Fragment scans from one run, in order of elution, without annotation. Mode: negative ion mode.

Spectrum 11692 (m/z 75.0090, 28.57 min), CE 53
59.176   8.51% | 60.740   8.74% | 68.819   7.60% | 68.848   9.40% | 70.237   8.49% | 72.751   9.19% | 75.009   100.00%

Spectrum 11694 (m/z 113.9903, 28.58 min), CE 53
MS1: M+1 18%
68.996   85.06% | 69.999   100.00% | 72.075   16.38% | 75.098   14.47% | 100.025   14.39%

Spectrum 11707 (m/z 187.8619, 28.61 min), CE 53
61.988   100.00% | 141.869   59.67% | 159.880   37.50% | 187.862   6.26%

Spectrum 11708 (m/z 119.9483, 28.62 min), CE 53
61.988   100.00%

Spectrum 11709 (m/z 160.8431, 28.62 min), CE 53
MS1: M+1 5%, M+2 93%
61.989   6.52% | 78.833   8.42% | 82.352   5.61% | 86.817   5.60% | 91.991   12.02% | 114.551   7.26% | 160.843   100.00%

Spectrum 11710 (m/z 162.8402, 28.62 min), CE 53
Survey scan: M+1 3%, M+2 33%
61.988   100.00% | 62.902   2.52% | 118.994   7.31% | 162.840   45.58%

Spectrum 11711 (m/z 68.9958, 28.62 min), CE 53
54.651   99.95% | 66.430   100.00%

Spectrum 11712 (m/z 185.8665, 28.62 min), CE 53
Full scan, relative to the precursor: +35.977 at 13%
61.988   100.00% | 91.990   16.32% | 101.004   7.76% | 114.044   8.25% | 139.874   65.43% | 139.905   18.49% | 150.144   9.08% | 157.885   38.01%

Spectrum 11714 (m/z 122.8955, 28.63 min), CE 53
91.992   100.00% | 106.096   59.18% | 116.016   56.10% | 122.896   85.89%

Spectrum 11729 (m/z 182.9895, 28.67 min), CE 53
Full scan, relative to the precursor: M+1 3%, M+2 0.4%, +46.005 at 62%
68.996   100.00% | 112.987   27.44%

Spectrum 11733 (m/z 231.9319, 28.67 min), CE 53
54.001   2.02% | 61.988   100.00% | 91.109   2.02% | 91.988   2.15% | 91.994   2.30% | 99.927   15.28% | 115.922   3.47% | 146.967   3.37%

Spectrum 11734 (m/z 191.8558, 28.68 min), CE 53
61.988   100.00% | 63.993   5.01% | 91.989   6.03% | 145.863   47.09% | 163.874   26.98%

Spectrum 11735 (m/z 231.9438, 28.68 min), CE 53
61.988   100.00% | 99.927   13.15% | 115.922   2.86% | 146.967   3.83% | 217.173   2.04% | 217.911   2.14%

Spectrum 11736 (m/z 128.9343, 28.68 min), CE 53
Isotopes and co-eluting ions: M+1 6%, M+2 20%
52.464   9.16% | 80.009   10.96% | 84.944   100.00% | 95.009   12.56% | 123.462   13.45%

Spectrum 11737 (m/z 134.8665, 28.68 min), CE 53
73.022   4.02% | 91.990   4.79% | 102.115   3.83% | 134.867   100.00%

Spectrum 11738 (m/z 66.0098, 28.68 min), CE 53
66.010   100.00%

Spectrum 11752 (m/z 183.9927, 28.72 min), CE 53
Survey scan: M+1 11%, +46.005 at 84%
56.899   2.43% | 61.989   3.06% | 68.996   100.00% | 69.902   2.41% | 69.999   51.51% | 91.992   3.59% | 112.987   9.99% | 113.990   21.37%

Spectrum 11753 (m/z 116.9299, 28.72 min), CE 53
91.991   2.18% | 99.927   100.00% | 116.930   58.35%

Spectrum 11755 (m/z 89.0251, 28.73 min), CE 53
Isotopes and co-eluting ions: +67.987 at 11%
50.679   7.01% | 63.515   8.24% | 68.941   7.77% | 89.025   100.00%

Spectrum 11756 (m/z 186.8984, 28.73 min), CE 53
61.988   100.00% | 64.896   2.40% | 91.992   4.04% | 104.133   3.02% | 122.896   29.37% | 186.899   7.20%

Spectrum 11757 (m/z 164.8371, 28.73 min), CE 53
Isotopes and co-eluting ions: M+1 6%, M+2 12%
61.988   41.80% | 91.992   33.06% | 96.961   28.66% | 123.938   21.13% | 152.872   18.52% | 164.838   100.00%

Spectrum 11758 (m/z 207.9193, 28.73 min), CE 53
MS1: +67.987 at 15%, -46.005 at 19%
61.988   100.00% | 77.087   4.79% | 87.926   6.60% | 89.973   4.23% | 127.989   5.56% | 172.848   5.27% | 199.969   5.16%

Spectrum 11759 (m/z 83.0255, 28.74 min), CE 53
76.960   8.78% | 78.189   9.11% | 83.026   100.00%

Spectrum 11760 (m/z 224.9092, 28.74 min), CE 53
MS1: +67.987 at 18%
61.988   100.00% | 68.893   6.93% | 87.926   40.09% | 91.992   16.24% | 103.921   15.77% | 104.929   92.77% | 123.947   10.24% | 184.982   9.47%

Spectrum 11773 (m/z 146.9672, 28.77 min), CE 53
61.988   100.00%

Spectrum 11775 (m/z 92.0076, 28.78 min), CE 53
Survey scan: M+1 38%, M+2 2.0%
57.889   96.04% | 70.996   97.95% | 80.061   100.00%

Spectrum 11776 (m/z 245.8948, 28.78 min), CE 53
61.988   100.00%

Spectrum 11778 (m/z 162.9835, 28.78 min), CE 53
61.988   100.00% | 69.970   2.91% | 91.993   5.49% | 118.994   5.88% | 129.110   3.38%

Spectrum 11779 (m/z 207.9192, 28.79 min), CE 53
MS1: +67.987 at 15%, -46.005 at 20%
60.085   30.08% | 68.996   36.69% | 91.993   100.00% | 132.910   36.18% | 136.173   35.69% | 170.958   40.11% | 184.880   36.82%

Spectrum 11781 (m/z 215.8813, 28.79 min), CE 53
61.988   100.00% | 76.961   6.03% | 91.987   8.28% | 91.992   12.77% | 99.927   8.98% | 122.896   15.76% | 123.896   43.85% | 177.904   38.57% | 179.901   15.75%

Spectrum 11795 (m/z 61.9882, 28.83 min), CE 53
61.988   100.00%

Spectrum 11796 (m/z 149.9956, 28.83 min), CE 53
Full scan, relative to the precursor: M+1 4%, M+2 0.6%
51.071   15.20% | 91.990   23.95% | 106.006   58.89% | 115.011   19.42% | 149.996   100.00%

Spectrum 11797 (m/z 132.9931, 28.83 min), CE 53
65.005   4.42% | 68.996   100.00% | 71.014   4.63% | 91.993   7.24% | 112.988   15.73% | 120.143   6.10%

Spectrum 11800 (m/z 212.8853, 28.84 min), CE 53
61.988   70.07% | 68.996   13.79% | 72.058   4.72% | 91.990   8.43% | 120.900   100.00% | 120.954   6.54% | 143.004   6.20% | 184.903   14.26% | 202.047   7.12%

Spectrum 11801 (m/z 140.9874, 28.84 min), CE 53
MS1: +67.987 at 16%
65.165   14.90% | 68.996   100.00% | 91.992   19.68% | 94.895   16.10% | 107.479   19.35%

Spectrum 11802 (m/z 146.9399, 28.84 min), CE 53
61.988   100.00%

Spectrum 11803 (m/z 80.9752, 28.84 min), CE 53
51.913   93.70% | 55.864   100.00%

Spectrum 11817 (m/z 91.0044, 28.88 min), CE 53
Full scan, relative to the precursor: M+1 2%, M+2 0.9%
51.186   87.70% | 59.507   95.26% | 60.594   82.18% | 67.141   100.00%

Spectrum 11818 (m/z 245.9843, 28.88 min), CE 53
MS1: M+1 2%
61.988   100.00%

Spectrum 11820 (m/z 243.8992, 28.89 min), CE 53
61.988   100.00% | 89.927   3.70% | 103.922   3.17% | 197.908   3.06% | 243.899   4.06%

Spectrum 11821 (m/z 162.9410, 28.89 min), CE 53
61.988   100.00% | 64.986   3.55% | 91.989   3.92% | 96.971   4.08% | 118.979   2.86% | 118.994   6.19% | 120.906   2.73% | 148.163   3.36%

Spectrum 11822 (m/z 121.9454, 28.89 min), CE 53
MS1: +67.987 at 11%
59.424   3.46% | 61.988   100.00% | 69.990   3.96% | 73.805   3.28% | 91.662   3.55% | 98.235   4.62% | 100.492   3.96% | 120.194   4.15%

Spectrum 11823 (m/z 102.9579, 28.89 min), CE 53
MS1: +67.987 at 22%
57.541   20.45% | 59.014   25.29% | 61.989   100.00% | 63.302   16.54% | 76.857   18.91% | 93.703   22.40%

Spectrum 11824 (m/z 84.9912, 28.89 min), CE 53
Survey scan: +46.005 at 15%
60.123   16.06% | 62.814   17.77% | 63.836   14.90% | 76.277   16.15% | 84.991   100.00%

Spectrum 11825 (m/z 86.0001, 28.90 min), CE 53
69.643   96.39% | 75.654   100.00% | 82.340   99.56%

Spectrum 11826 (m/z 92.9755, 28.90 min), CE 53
53.925   15.10% | 55.040   17.25% | 64.007   37.49% | 65.014   100.00% | 65.999   39.99% | 70.097   17.82% | 91.079   18.09%

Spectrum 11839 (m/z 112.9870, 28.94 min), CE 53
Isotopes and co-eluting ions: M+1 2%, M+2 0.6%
68.996   100.00% | 112.987   3.56%

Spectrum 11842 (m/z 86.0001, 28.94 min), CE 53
53.983   4.11% | 55.917   3.96% | 57.400   4.09% | 63.364   4.26% | 66.504   3.95% | 86.000   100.00%

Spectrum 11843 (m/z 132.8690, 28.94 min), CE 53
68.996   100.00% | 71.014   5.04% | 112.987   20.08% | 115.922   4.90% | 132.869   85.01%

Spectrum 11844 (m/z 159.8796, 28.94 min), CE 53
52.022   3.55% | 55.928   4.27% | 61.988   100.00% | 91.020   4.82% | 91.989   4.71% | 91.993   5.71% | 97.130   3.76% | 141.869   25.90% | 147.873   4.56% | 159.879   26.68%

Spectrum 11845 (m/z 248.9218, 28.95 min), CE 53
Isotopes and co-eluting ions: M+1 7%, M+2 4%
61.988   33.23% | 91.993   11.43% | 92.921   17.18% | 99.927   100.00% | 116.930   10.79% | 125.028   9.51% | 195.113   9.78% | 211.791   10.12%

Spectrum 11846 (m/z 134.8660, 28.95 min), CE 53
50.070   3.96% | 53.071   3.96% | 57.992   4.48% | 91.993   6.75% | 134.867   100.00%

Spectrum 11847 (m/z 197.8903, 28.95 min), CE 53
61.988   100.00% | 68.996   14.10% | 91.992   5.76% | 92.975   3.48% | 112.987   3.34% | 141.914   5.53%

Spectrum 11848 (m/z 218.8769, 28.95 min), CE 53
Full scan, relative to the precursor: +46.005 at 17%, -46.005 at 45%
61.988   100.00% | 68.996   6.82% | 76.970   10.50% | 91.992   11.87% | 138.120   5.23% | 154.949   66.55% | 172.960   15.15%

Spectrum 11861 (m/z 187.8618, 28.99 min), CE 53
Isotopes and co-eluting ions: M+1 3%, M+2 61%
61.988   100.00% | 141.869   64.26% | 159.880   43.26% | 187.862   6.76%

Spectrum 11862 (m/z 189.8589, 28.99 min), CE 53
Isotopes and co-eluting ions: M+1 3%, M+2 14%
61.988   100.00% | 143.867   58.15% | 161.877   42.02% | 189.859   6.65%

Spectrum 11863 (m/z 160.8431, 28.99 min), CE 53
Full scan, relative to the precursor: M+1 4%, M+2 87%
61.988   8.02% | 106.825   6.11% | 128.202   5.33% | 154.532   5.73% | 160.843   100.00%

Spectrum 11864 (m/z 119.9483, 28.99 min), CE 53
61.988   100.00%

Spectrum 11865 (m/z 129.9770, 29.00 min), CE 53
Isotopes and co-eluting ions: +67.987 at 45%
61.988   100.00% | 91.990   3.46% | 128.385   2.10%

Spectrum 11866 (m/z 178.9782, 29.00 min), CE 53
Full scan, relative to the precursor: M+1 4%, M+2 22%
62.996   6.48% | 84.991   100.00% | 91.992   15.30% | 168.023   6.12%

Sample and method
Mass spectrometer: Thermo Q Exactive Orbitrap
Run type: blank
Title: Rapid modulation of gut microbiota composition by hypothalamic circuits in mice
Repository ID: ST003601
